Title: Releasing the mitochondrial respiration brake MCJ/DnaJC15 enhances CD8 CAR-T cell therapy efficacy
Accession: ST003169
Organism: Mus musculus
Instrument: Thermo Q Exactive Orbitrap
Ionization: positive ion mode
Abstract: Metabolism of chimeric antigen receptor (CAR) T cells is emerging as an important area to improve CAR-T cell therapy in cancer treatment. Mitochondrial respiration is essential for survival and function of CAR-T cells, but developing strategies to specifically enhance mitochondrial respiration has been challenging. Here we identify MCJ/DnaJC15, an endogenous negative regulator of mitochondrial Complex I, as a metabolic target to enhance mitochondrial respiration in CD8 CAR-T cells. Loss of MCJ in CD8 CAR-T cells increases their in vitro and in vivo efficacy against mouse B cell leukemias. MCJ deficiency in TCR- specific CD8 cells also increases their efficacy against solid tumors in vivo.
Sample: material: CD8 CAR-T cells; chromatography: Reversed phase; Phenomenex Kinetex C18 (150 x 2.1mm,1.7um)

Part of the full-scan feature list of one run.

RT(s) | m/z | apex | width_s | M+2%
59 | 112.519 | 4.3e4 | 2 | -
59 | 125.986 | 4.8e5 | 18 | -
59 | 110.522 | 1.2e5 | 2 | -
59 | 172.058 | 1.6e5 | 2 | -
59 | 188.997 | 4.2e4 | 2 | -
60 | 207.008 | 1.2e5 | 2 | -
60 | 248.035 | 8.5e4 | 2 | -
60 | 181.009 | 8.1e4 | 2 | -
60 | 230.024 | 8.1e4 | 2 | -
60 | 213.980 | 6.2e4 | 2 | -
60 | 256.990 | 4.3e4 | 2 | -
60 | 90.009 | 2.3e5 | 10 | -
60 | 157.999 | 3.8e4 | 2 | -
60 | 198.007 | 3.7e4 | 2 | -
60 | 73.028 | 3.4e5 | 2 | -
60 | 190.993 | 4.2e4 | 56 | -
61 | 102.034 | 9.6e5 | 6 | -
61 | 329.930 | 5.1e4 | 9 | -
61 | 157.999 | 5.5e4 | 6 | -
61 | 534.327 | 4.9e4 | 2 | -
61 | 250.074 | 4.4e4 | 2 | -
62 | 120.024 | 5.1e5 | 37 | -
62 | 370.126 | 1.3e5 | 4 | -
62 | 82.022 | 1.3e5 | 9 | -
62 | 323.069 | 1.0e5 | 2 | -
62 | 71.029 | 6.2e4 | 29 | -
62 | 253.216 | 6.1e4 | 64 | -
62 | 126.055 | 5.1e4 | 45 | -
62 | 182.985 | 1.0e6 | 17 | -
62 | 202.078 | 8.7e5 | 21 | -
62 | 159.965 | 9.7e4 | 57 | -
62 | 269.248 | 3.8e4 | 15 | -
62 | 333.194 | 7.8e4 | 2 | -
63 | 237.087 | 4.6e4 | 2 | -
63 | 218.139 | 4.2e5 | 2 | -
63 | 157.998 | 5.8e4 | 1 | -
63 | 198.001 | 3.2e5 | 43 | -
64 | 157.999 | 5.4e4 | 17 | -
64 | 384.089 | 6.7e5 | 2 | 10
64 | 110.542 | 1.6e5 | 56 | -
64 | 97.515 | 2.3e5 | 45 | -
65 | 176.013 | 7.8e5 | 8 | -
65 | 337.602 | 8.4e4 | 25 | -
65 | 220.064 | 6.4e4 | 2 | -
65 | 203.139 | 5.4e4 | 2 | -
65 | 328.116 | 4.8e4 | 3 | -
65 | 102.034 | 1.2e6 | 5 | -
65 | 143.040 | 1.1e6 | 35 | -
65 | 199.988 | 3.6e5 | 53 | -
66 | 158.006 | 1.0e5 | 4 | -
66 | 151.097 | 5.5e5 | 2 | -
66 | 109.023 | 1.0e5 | 33 | -
66 | 168.123 | 9.0e4 | 2 | -
66 | 196.154 | 6.3e4 | 2 | -
66 | 235.049 | 6.2e4 | 2 | -
66 | 178.123 | 4.6e4 | 2 | -
66 | 189.052 | 4.5e4 | 2 | -
66 | 146.081 | 4.0e4 | 2 | -
66 | 459.209 | 1.7e5 | 2 | -
66 | 187.058 | 3.7e4 | 1 | -
66 | 115.539 | 3.7e4 | 2 | -
66 | 202.078 | 8.2e5 | 2 | -
67 | 99.512 | 1.0e6 | 11 | -
67 | 100.510 | 4.1e5 | 24 | -
67 | 82.537 | 1.0e6 | 58 | -
67 | 111.020 | 9.2e5 | 12 | -
67 | 154.990 | 5.1e5 | 34 | -
67 | 91.028 | 1.9e5 | 19 | -
67 | 370.126 | 8.1e4 | 2 | -
67 | 257.968 | 1.1e5 | 44 | -
67 | 326.100 | 5.2e4 | 2 | -
68 | 355.612 | 5.7e4 | 33 | -
68 | 176.032 | 4.8e4 | 2 | -
68 | 357.281 | 3.7e4 | 18 | -
68 | 202.078 | 8.1e5 | 3 | -
68 | 204.027 | 8.9e4 | 2 | -
68 | 232.980 | 5.2e4 | 2 | -
69 | 194.042 | 4.0e4 | 2 | -
69 | 74.032 | 6.1e4 | 5 | -
69 | 130.967 | 3.5e5 | 56 | -
69 | 100.011 | 1.0e5 | 50 | -
69 | 74.531 | 6.1e4 | 16 | -
70 | 102.034 | 1.2e6 | 13 | -
70 | 68.993 | 1.6e5 | 26 | -
70 | 191.081 | 1.4e5 | 2 | -
70 | 223.013 | 4.7e4 | 34 | -
70 | 125.986 | 5.2e5 | 43 | -
70 | 171.993 | 4.4e5 | 17 | -
70 | 157.999 | 4.5e4 | 5 | -
70 | 83.038 | 1.1e5 | 17 | -
70 | 202.078 | 8.0e5 | 2 | -
71 | 92.522 | 8.1e4 | 51 | -
71 | 113.964 | 1.0e6 | 45 | -
71 | 99.512 | 9.5e5 | 4 | -
71 | 91.028 | 2.3e5 | 5 | -
72 | 88.509 | 2.4e5 | 41 | -
72 | 247.167 | 1.4e5 | 2 | -
73 | 100.112 | 4.1e5 | 3 | -
73 | 99.014 | 2.7e5 | 30 | -
73 | 349.609 | 7.4e4 | 17 | -
